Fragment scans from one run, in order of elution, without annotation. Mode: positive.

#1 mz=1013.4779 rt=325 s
MAIN PEAKS, 15-100%: [111.0443	155.0702	173.0808	217.1069	259.1075	361.1166]
OTHER PEAKS, 0-15%: [193.0971	231.1127	251.0800	303.1336]

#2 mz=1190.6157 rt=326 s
MAIN PEAKS, 15-100%: [111.0443	155.0702	173.0808	217.1069]
OTHER PEAKS, 0-15%: [83.0497	89.0602	156.0736	199.0964	261.1330	433.2066]

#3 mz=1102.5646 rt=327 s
MAIN PEAKS, 15-100%: [111.0443	155.0702	173.0808	217.1069]
OTHER PEAKS, 0-15%: [83.0497	89.0602	156.0735	261.1330	389.1803	433.2066]

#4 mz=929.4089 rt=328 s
MAIN PEAKS, 15-100%: [111.0443	155.0702	173.0809	217.1069	219.0763	433.2067]
OTHER PEAKS, 0-15%: [83.0497	156.0736	261.1331	649.3067]

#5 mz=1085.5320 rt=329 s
MAIN PEAKS, 15-100%: [111.0443	155.0702	173.0808	217.1069]
OTHER PEAKS, 0-15%: [83.0497	89.0602	156.0736	261.1329	389.1802	433.2064]

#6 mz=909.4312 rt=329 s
MAIN PEAKS, 15-100%: [111.0443	155.0702	173.0808	217.1069]
OTHER PEAKS, 0-15%: [83.0497	127.0754	156.0735	261.1329	389.1802	433.2067]

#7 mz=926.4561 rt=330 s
MAIN PEAKS, 15-100%: [155.0702	173.0808	217.1069]
OTHER PEAKS, 0-15%: [83.0497	111.0443	156.0735	261.1330	389.1802	433.2065	909.4319]

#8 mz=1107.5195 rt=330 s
MAIN PEAKS, 15-100%: [1107.5184]
OTHER PEAKS, 0-15%: [83.0502	111.0457	155.0702	156.0754	173.0831	200.2375	217.1089	242.2843	243.2915]

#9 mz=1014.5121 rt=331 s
MAIN PEAKS, 15-100%: [111.0443	155.0702	173.0808	217.1068]
OTHER PEAKS, 0-15%: [83.0496	129.0547	156.0736	261.1329	389.1800	433.2063]

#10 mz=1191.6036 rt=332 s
MAIN PEAKS, 15-100%: [123.0805	155.0701	173.0807	217.1068]
OTHER PEAKS, 0-15%: [111.0443	149.0709	156.0735	271.1436	865.4052	866.4089]

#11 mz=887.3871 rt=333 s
MAIN PEAKS, 15-100%: [887.3873]
OTHER PEAKS, 0-15%: [155.0723]

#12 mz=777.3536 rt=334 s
MAIN PEAKS, 15-100%: [111.0443	155.0702	173.0808	217.1069]
OTHER PEAKS, 0-15%: [83.0497	129.0548	156.0737	389.1805	433.2068	777.3541]

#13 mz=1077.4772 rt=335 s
MAIN PEAKS, 15-100%: [111.0443	149.0709	155.0702	173.0809	193.0971	217.1069	219.0763	259.1075	365.1703]
OTHER PEAKS, 0-15%: [433.2066]

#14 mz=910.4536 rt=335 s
MAIN PEAKS, 15-100%: [111.0443	155.0702	173.0808	217.1069]
OTHER PEAKS, 0-15%: [83.0497	129.0547	156.0736	261.1333	433.2067	865.4031]

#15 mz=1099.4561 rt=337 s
MAIN PEAKS, 15-100%: [155.0702	173.0808	217.1103	219.0762	1099.4565]
OTHER PEAKS, 0-15%: [83.0496	111.0443	261.1324	389.1812	433.2067]

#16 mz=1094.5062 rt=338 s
MAIN PEAKS, 15-100%: [111.0443	149.0709	155.0702	173.0808	193.0971	217.1069	219.0763	259.1075	365.1703]
OTHER PEAKS, 0-15%: [433.2069]

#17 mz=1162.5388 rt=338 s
MAIN PEAKS, 15-100%: [111.0443	155.0702	173.0808	217.1069	219.0762]
OTHER PEAKS, 0-15%: [83.0497	156.0735	261.1330	433.2064	649.3056]

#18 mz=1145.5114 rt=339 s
MAIN PEAKS, 15-100%: [111.0443	155.0702	173.0809	217.1070	219.0763]
OTHER PEAKS, 0-15%: [83.0497	156.0737	261.1331	389.1800	433.2068]

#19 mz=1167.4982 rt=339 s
MAIN PEAKS, 15-100%: [1167.4937]
OTHER PEAKS, 0-15%: [83.0499	111.0443	155.0699	173.0818	217.1087	219.0776	220.0822	251.0818	483.2448]

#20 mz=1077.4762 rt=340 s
MAIN PEAKS, 15-100%: [111.0443	149.0709	155.0701	173.0808	193.0970	217.1069	219.0762	259.1075	365.1703]
OTHER PEAKS, 0-15%: [433.2063]

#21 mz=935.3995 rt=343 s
MAIN PEAKS, 15-100%: [155.0701	935.3987]
OTHER PEAKS, 0-15%: [103.0770	111.0443	156.0751	173.0808	217.1073	219.0785	337.2794	433.2121]

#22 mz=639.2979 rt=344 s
MAIN PEAKS, 15-100%: [155.0701	639.2983]
OTHER PEAKS, 0-15%: [89.0602	103.0757	111.0443	173.0807	200.1042	208.1018	217.1069	270.3154]

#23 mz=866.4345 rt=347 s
MAIN PEAKS, 15-100%: [111.0443	155.0701	173.0807	217.1068]
OTHER PEAKS, 0-15%: [83.0496	129.0546	156.0735	389.1801	849.4102	850.4131]

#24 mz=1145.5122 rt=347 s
MAIN PEAKS, 15-100%: [111.0442	155.0700	173.0807	217.1068	219.0761]
OTHER PEAKS, 0-15%: [83.0496	156.0734	261.1328	325.1388	433.2062]

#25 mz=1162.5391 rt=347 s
MAIN PEAKS, 15-100%: [111.0443	155.0701	173.0808	217.1068	219.0762]
OTHER PEAKS, 0-15%: [156.0735	261.1329	281.1127	433.2064	649.3057]

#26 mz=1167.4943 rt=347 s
MAIN PEAKS, 15-100%: [1167.4933]
OTHER PEAKS, 0-15%: [111.0455	155.0702	156.0757	173.0827	217.1106	219.0760	220.0824	689.3129	1123.5140]

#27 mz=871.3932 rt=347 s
MAIN PEAKS, 15-100%: [871.3926]
OTHER PEAKS, 0-15%: [111.0456	155.0700	173.0833	217.1073]

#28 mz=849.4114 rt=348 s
MAIN PEAKS, 15-100%: [111.0443	155.0701	173.0807	217.1068]
OTHER PEAKS, 0-15%: [83.0497	101.0600	129.0547	156.0735	389.1802	849.4102]

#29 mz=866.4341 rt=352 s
MAIN PEAKS, 15-100%: [111.0443	155.0702	173.0808	217.1069]
OTHER PEAKS, 0-15%: [83.0497	129.0547	156.0736	389.1803	433.2065	849.4106]

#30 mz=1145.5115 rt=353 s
MAIN PEAKS, 15-100%: [111.0443	155.0702	173.0809	217.1069	219.0763]
OTHER PEAKS, 0-15%: [83.0497	156.0736	261.1331	389.1804	433.2066]

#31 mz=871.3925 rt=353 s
MAIN PEAKS, 15-100%: [871.3928]
OTHER PEAKS, 0-15%: [83.0505	89.0611	103.0757	111.0443	149.0730	155.0702	156.0759	173.0808	217.1070]

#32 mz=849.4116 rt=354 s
MAIN PEAKS, 15-100%: [111.0443	155.0702	173.0808	217.1069]
OTHER PEAKS, 0-15%: [83.0497	101.0601	129.0547	156.0736	389.1803	849.4133]

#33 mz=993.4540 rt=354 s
MAIN PEAKS, 15-100%: [111.0443	155.0701	173.0808	217.1069]
OTHER PEAKS, 0-15%: [83.0497	127.0754	129.0547	156.0735	389.1802	433.2065]

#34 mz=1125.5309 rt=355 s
MAIN PEAKS, 15-100%: [111.0443	155.0701	173.0807	217.1068]
OTHER PEAKS, 0-15%: [83.0496	127.0754	129.0546	156.0735	389.1803	433.2065]

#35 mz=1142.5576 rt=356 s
MAIN PEAKS, 15-100%: [111.0443	155.0702	173.0808	217.1069]
OTHER PEAKS, 0-15%: [83.0497	129.0547	156.0736	261.1329	389.1803	433.2069]

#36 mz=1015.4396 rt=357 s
MAIN PEAKS, 15-100%: [155.0702	1015.4339]
OTHER PEAKS, 0-15%: [83.0866	103.0769	111.0455	156.0754	173.0833	217.1108	385.1551	627.2753]

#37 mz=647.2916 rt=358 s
MAIN PEAKS, 15-100%: [111.0443	155.0701	173.0808	217.1069]
OTHER PEAKS, 0-15%: [83.0497	103.0757	127.0754	129.0547	149.0709	156.0735]

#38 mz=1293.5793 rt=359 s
MAIN PEAKS, 15-100%: [111.0443	149.0709	155.0702	173.0808	193.0971	217.1069	219.0763	259.1075]
OTHER PEAKS, 0-15%: [365.1703	433.2063]

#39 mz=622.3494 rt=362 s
MAIN PEAKS, 15-100%: [103.0757	147.1015	155.0702	195.0503	217.1069]
OTHER PEAKS, 0-15%: [111.0444	173.0809	183.0502	221.0659	225.0428]

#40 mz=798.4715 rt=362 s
MAIN PEAKS, 15-100%: [89.0602	103.0757	133.0860	147.1015	155.0702	219.0764	397.2120	398.2153	429.2691]
OTHER PEAKS, 0-15%: [177.1121]

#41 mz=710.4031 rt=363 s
MAIN PEAKS, 15-100%: [89.0602	103.0757	147.1015	155.0702	397.2118]
OTHER PEAKS, 0-15%: [111.0443	133.0860	147.0472	173.0808	217.1070]

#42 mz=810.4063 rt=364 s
MAIN PEAKS, 15-100%: [101.0601	103.0757	111.0443	155.0702	173.0808	217.1070]
OTHER PEAKS, 0-15%: [83.0497	147.1015	156.0736	219.0764]

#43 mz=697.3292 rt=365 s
MAIN PEAKS, 15-100%: [155.0702	173.0808	217.1069	697.3296]
OTHER PEAKS, 0-15%: [101.0601	103.0757	111.0443	208.1015	219.0762	433.2067]

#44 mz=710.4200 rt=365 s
MAIN PEAKS, 15-100%: [89.0602	103.0757	133.0859	147.1015	155.0701	219.0762	341.2166	397.2119	398.2151]
OTHER PEAKS, 0-15%: [177.1120]

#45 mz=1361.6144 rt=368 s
MAIN PEAKS, 15-100%: [111.0443	155.0702	173.0809	217.1070	219.0763]
OTHER PEAKS, 0-15%: [83.0497	156.0736	261.1330	389.1804	433.2065]

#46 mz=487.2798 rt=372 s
MAIN PEAKS, 15-100%: [123.0806	193.0607	315.1335	411.2275]
OTHER PEAKS, 0-15%: [124.0839	175.0501	194.0642	297.1231	316.1366	412.2308]

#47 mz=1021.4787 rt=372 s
MAIN PEAKS, 15-100%: [111.0443	155.0702	173.0808	217.1069]
OTHER PEAKS, 0-15%: [83.0497	101.0600	129.0546	156.0735	389.1803	433.2067]

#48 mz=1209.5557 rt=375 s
MAIN PEAKS, 15-100%: [111.0443	155.0702	173.0808	217.1069]
OTHER PEAKS, 0-15%: [83.0497	127.0754	129.0547	156.0735	389.1801	433.2064]

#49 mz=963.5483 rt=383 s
MAIN PEAKS, 15-100%: [393.1781	493.2670	494.2701]
OTHER PEAKS, 0-15%: [111.0443	155.0701	173.0808	217.1069	349.1882	350.1915	394.1812]

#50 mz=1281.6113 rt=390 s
MAIN PEAKS, 15-100%: [111.0443	155.0702	173.0808	217.1069]
OTHER PEAKS, 0-15%: [83.0497	127.0754	129.0547	156.0736	389.1803	433.2068]

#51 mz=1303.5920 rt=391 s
MAIN PEAKS, 15-100%: [155.0702	1303.5928]
OTHER PEAKS, 0-15%: [111.0446	156.0748	173.0820	217.1093	608.1177	717.3141	718.3696]

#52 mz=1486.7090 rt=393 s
MAIN PEAKS, 15-100%: [111.0443	155.0702	173.0808	217.1069]
OTHER PEAKS, 0-15%: [83.0497	127.0754	129.0547	156.0736	389.1807	433.2068]

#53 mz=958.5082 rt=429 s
MAIN PEAKS, 15-100%: [103.0757	147.1014	155.0702	283.0301	285.0092	297.0457	298.0464]
OTHER PEAKS, 0-15%: [89.0602	173.0809	299.0431]

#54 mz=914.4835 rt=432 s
MAIN PEAKS, 15-100%: [103.0758	147.1015	155.0702	283.0302	285.0093	297.0459	298.0465]
OTHER PEAKS, 0-15%: [89.0602	173.0809	217.1069]

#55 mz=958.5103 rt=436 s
MAIN PEAKS, 15-100%: [103.0757	147.1015	155.0702	283.0301	285.0093	297.0457	298.0463]
OTHER PEAKS, 0-15%: [111.0443	173.0808	217.1069]

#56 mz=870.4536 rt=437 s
MAIN PEAKS, 15-100%: [103.0758	155.0702	283.0302	285.0092	297.0458	298.0465]
OTHER PEAKS, 0-15%: [89.0602	133.0859	147.1015	299.0432]

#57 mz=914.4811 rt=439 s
MAIN PEAKS, 15-100%: [103.0757	147.1015	155.0702	283.0301	285.0095	297.0458	298.0463]
OTHER PEAKS, 0-15%: [89.0602	299.0428	301.0409]

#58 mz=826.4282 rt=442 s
MAIN PEAKS, 15-100%: [103.0757	155.0702	283.0302	285.0094	297.0458	298.0464]
OTHER PEAKS, 0-15%: [89.0602	133.0860	147.1015	299.0424]

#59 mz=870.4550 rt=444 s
MAIN PEAKS, 15-100%: [103.0757	111.0443	147.1015	155.0702	173.0808	217.1069	283.0300	285.0093	297.0457	298.0463]

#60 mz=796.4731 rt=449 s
MAIN PEAKS, 15-100%: [103.0757	147.1015	239.0948]
OTHER PEAKS, 0-15%: [89.0602	115.0756	133.0860	147.0471	221.0841	240.0956	796.4724]

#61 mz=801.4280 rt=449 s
MAIN PEAKS, 15-100%: [103.0757	801.4268]
OTHER PEAKS, 0-15%: [95.0162	111.0455	133.0861	147.0471	147.1014	155.0701	217.1065	281.2469]

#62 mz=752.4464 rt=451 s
MAIN PEAKS, 15-100%: [103.0757	147.1015	239.0947]
OTHER PEAKS, 0-15%: [89.0602	133.0859	147.0471	207.0865	221.0840	240.0955	752.4453]

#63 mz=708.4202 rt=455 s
MAIN PEAKS, 15-100%: [103.0757	147.1015	239.0948]
OTHER PEAKS, 0-15%: [89.0602	104.0790	133.0860	147.0471	221.0841	240.0954	708.4205]

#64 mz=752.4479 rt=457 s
MAIN PEAKS, 15-100%: [103.0757	147.1015	239.0948	299.0615]
OTHER PEAKS, 0-15%: [89.0602	133.0859	147.0471	240.0956	300.0621	301.0593]

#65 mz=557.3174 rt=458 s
MAIN PEAKS, 15-100%: [103.0757	147.0471]
OTHER PEAKS, 0-15%: [87.0446	89.0602	95.0163	104.0790	147.1015	167.0554	181.0710	207.0867]

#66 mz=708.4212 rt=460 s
MAIN PEAKS, 15-100%: [103.0757	147.1015	239.0948]
OTHER PEAKS, 0-15%: [89.0602	133.0859	147.0472	299.0615	300.0620	301.0591	708.4198]

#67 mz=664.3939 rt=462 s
MAIN PEAKS, 15-100%: [103.0757	147.1015	239.0947]
OTHER PEAKS, 0-15%: [89.0602	104.0790	147.0472	207.0866	240.0953	251.1126	664.3932]

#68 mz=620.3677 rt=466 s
MAIN PEAKS, 15-100%: [103.0757	147.1015	239.0948]
OTHER PEAKS, 0-15%: [89.0602	147.0472	181.0710	207.0866	240.0954	251.1128	620.3674]

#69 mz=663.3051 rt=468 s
MAIN PEAKS, 15-100%: [89.0602	103.0757	147.1015	239.0947	299.0614	300.0620]
OTHER PEAKS, 0-15%: [133.0859	147.0471	281.0506	301.0592]

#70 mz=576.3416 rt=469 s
MAIN PEAKS, 15-100%: [103.0757	147.1015	239.0948]
OTHER PEAKS, 0-15%: [89.0602	104.0790	147.0472	181.0710	207.0866	240.0956	251.1128]

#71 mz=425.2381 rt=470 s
MAIN PEAKS, 15-100%: [103.0757	181.0710]
OTHER PEAKS, 0-15%: [104.0803	147.0471	147.1015	163.0603	167.0555	169.0346	207.0866	225.0431]

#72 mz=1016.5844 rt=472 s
MAIN PEAKS, 15-100%: [103.0757	147.1015]
OTHER PEAKS, 0-15%: [89.0602	104.0790	147.0472	181.0709	191.0731	207.0866	225.0426	251.1128]

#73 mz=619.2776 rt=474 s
MAIN PEAKS, 15-100%: [89.0602	103.0757	147.1015	239.0947	299.0614	300.0620]
OTHER PEAKS, 0-15%: [133.0859	147.0471	221.0842	301.0593]

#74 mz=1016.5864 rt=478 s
MAIN PEAKS, 15-100%: [103.0757	147.1015]
OTHER PEAKS, 0-15%: [89.0602	104.0802	147.0471	181.0710	207.0868	225.0427	251.1124	311.0978]

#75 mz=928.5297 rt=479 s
MAIN PEAKS, 15-100%: [103.0757	147.1015]
OTHER PEAKS, 0-15%: [89.0602	104.0791	147.0472	155.0703	181.0710	207.0867	225.0427	251.1130]

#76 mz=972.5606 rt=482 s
MAIN PEAKS, 15-100%: [103.0757	147.1015]
OTHER PEAKS, 0-15%: [89.0602	91.0578	104.0791	147.0472	207.0866	225.0427	251.1127	311.0980]

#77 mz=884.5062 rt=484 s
MAIN PEAKS, 15-100%: [103.0757	147.1015]
OTHER PEAKS, 0-15%: [89.0602	104.0790	147.0472	155.0701	181.0710	207.0866	225.0427	251.1126]

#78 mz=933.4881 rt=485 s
MAIN PEAKS, 15-100%: [103.0758	147.1016	933.4883]
OTHER PEAKS, 0-15%: [89.0603	95.0164	104.0790	133.0858	147.0473	155.0701	212.0473]

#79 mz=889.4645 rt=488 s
MAIN PEAKS, 15-100%: [103.0757	147.1015	889.4610]
OTHER PEAKS, 0-15%: [89.0602	95.0163	104.0790	133.0859	147.0470	155.0702	212.0473]

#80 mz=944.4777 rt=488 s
MAIN PEAKS, 15-100%: [103.0757	147.1015	371.0646	372.0653]
OTHER PEAKS, 0-15%: [89.0602	91.0579	107.0526	147.0472	285.0103	359.0285]

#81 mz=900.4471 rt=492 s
MAIN PEAKS, 15-100%: [103.0757	147.1015	371.0645]
OTHER PEAKS, 0-15%: [89.0602	91.0579	107.0526	133.0860	147.0470	359.0278	372.0653]

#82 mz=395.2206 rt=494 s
MAIN PEAKS, 15-100%: [116.9734	158.9950	173.0107	174.9902	177.0080	189.0056	331.1775	333.1729	349.1881	367.1986]

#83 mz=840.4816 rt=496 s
MAIN PEAKS, 15-100%: [103.0758	147.1015]
OTHER PEAKS, 0-15%: [89.0602	91.0580	95.0163	104.0791	133.0860	147.0473	225.0427	311.0977]

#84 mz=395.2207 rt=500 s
MAIN PEAKS, 15-100%: [116.9721	158.9950	173.0107	174.9904	177.0081	189.0057	331.1776	349.1881	351.1839	367.1986]

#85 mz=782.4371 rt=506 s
MAIN PEAKS, 15-100%: [103.0758	147.1015	225.0428]
OTHER PEAKS, 0-15%: [89.0602	91.0579	104.0790	133.0860	147.0472	226.0432	237.0789]

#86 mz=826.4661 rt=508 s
MAIN PEAKS, 15-100%: [103.0757	147.1015	225.0428]
OTHER PEAKS, 0-15%: [89.0602	91.0579	133.0860	147.0472	226.0431	227.0222	237.0788]

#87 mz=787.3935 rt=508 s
MAIN PEAKS, 15-100%: [103.0757	787.3936]
OTHER PEAKS, 0-15%: [87.0446	89.0602	95.0164	104.0790	133.0859	147.0472	147.1015	155.0700]

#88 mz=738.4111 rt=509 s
MAIN PEAKS, 15-100%: [103.0757	147.1015	225.0427]
OTHER PEAKS, 0-15%: [89.0602	104.0789	147.0471	191.0733	226.0431	237.0788	738.4114]

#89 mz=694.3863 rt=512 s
MAIN PEAKS, 15-100%: [103.0757	147.1015	225.0427]
OTHER PEAKS, 0-15%: [89.0602	91.0578	104.0790	147.0471	191.0734	226.0432	237.0789]

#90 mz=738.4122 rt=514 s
MAIN PEAKS, 15-100%: [103.0757	147.1015	225.0428]
OTHER PEAKS, 0-15%: [89.0602	104.0790	147.0471	191.0732	226.0431	237.0788	738.4112]

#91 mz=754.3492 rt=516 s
MAIN PEAKS, 15-100%: [91.0578	103.0757	285.0094	355.0697	356.0701]
OTHER PEAKS, 0-15%: [89.0602	147.1015	286.0096	357.0677	373.0801]

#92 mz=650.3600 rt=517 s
MAIN PEAKS, 15-100%: [103.0757	147.1015	225.0428]
OTHER PEAKS, 0-15%: [104.0790	147.0472	207.0866	237.0790	251.1127	255.0896	281.1052]

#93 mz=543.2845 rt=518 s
MAIN PEAKS, 15-100%: [103.0758	237.0791]
OTHER PEAKS, 0-15%: [89.0602	95.0164	147.0473	147.1015	225.0428	238.0800	249.0791	299.0616]

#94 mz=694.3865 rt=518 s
MAIN PEAKS, 15-100%: [103.0757	147.1015	225.0427]
OTHER PEAKS, 0-15%: [89.0602	104.0790	147.0471	207.0866	237.0789	255.0895	694.3865]

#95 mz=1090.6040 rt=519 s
MAIN PEAKS, 15-100%: [103.0757	147.1015]
OTHER PEAKS, 0-15%: [104.0790	147.0472	181.0709	207.0867	225.0427	237.0787	251.1125	299.0612]

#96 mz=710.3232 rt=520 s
MAIN PEAKS, 15-100%: [91.0578	103.0757	285.0094	309.2784	355.0696	356.0701]
OTHER PEAKS, 0-15%: [147.1014	286.0096	357.0675	373.0803]

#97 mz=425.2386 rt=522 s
MAIN PEAKS, 15-100%: [103.0757	181.0709]
OTHER PEAKS, 0-15%: [87.0455	104.0790	147.1014	163.0605	167.0554	169.0367	207.0867	225.0464]

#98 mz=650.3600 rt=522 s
MAIN PEAKS, 15-100%: [103.0757	147.1015	225.0427]
OTHER PEAKS, 0-15%: [91.0579	104.0790	207.0866	237.0790	251.1126	255.0895	281.1052]

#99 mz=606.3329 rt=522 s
MAIN PEAKS, 15-100%: [103.0757	147.1015	225.0427	237.0791]
OTHER PEAKS, 0-15%: [89.0602	123.0806	181.0710	207.0866	255.0896	281.1053]

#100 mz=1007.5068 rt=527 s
MAIN PEAKS, 15-100%: [103.0757	1007.5067]
OTHER PEAKS, 0-15%: [87.0445	89.0602	95.0163	104.0790	133.0859	147.0475	147.1015	225.0436]

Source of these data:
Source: Homo sapiens
Mass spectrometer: Q Exactive
Preparation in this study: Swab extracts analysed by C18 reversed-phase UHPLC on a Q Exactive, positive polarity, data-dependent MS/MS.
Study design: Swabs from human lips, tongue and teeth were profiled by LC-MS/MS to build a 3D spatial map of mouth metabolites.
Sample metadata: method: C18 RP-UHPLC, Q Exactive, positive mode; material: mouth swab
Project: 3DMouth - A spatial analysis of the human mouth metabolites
